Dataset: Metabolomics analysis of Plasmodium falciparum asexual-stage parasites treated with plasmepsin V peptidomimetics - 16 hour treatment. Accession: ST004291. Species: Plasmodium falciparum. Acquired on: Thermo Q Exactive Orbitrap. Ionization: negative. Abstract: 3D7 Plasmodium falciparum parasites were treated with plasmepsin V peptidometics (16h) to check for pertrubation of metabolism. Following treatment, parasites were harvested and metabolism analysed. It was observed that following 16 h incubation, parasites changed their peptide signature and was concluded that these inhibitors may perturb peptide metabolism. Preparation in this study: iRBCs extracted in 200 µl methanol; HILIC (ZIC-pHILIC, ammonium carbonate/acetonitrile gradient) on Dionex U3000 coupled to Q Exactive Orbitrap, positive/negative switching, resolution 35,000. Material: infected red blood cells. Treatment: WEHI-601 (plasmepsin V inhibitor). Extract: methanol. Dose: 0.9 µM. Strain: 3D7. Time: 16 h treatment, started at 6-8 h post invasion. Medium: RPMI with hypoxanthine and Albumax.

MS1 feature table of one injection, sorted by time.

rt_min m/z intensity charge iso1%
3.62 89.948 9.8e4 - -
3.62 93.287 9.4e4 - -
3.62 93.061 9.4e4 - -
3.62 95.394 6.5e4 - -
3.63 815.555 3.4e5 - -
3.63 90.170 3.3e5 - -
3.63 93.064 3.0e5 - -
3.63 894.504 2.8e5 - -
3.63 523.876 2.7e5 2 79
3.63 93.176 2.6e5 - -
3.63 415.753 2.6e5 - -
3.63 1000.477 2.4e5 - -
3.63 879.502 2.3e5 1 65
3.63 892.493 2.3e5 - -
3.63 87.730 2.1e5 - -
3.63 602.348 1.3e5 - -
3.63 90.397 1.1e5 - -
3.63 645.450 1.0e5 - -
3.63 693.452 1.0e5 - -
3.65 89.837 3.5e5 - -
3.65 872.506 2.6e5 - -
3.65 417.211 2.4e5 - -
3.65 1009.750 2.4e5 - -
3.65 1004.693 1.4e5 - -
3.65 92.501 1.3e5 - -
3.65 87.392 1.1e5 - -
3.65 87.728 6.3e4 - -
3.66 780.484 3.4e5 - -
3.66 914.480 3.3e5 1 29
3.66 390.745 3.2e5 - -
3.66 87.395 2.9e5 - -
3.66 908.535 2.2e5 - -
3.66 98.397 2.0e5 - -
3.66 834.614 1.5e5 - -
3.66 727.525 1.4e5 - -
3.66 402.746 1.4e5 - -
3.66 100.981 1.3e5 - -
3.66 419.780 1.3e5 - -
3.66 92.615 1.2e5 - -
3.66 356.677 1.1e5 - -
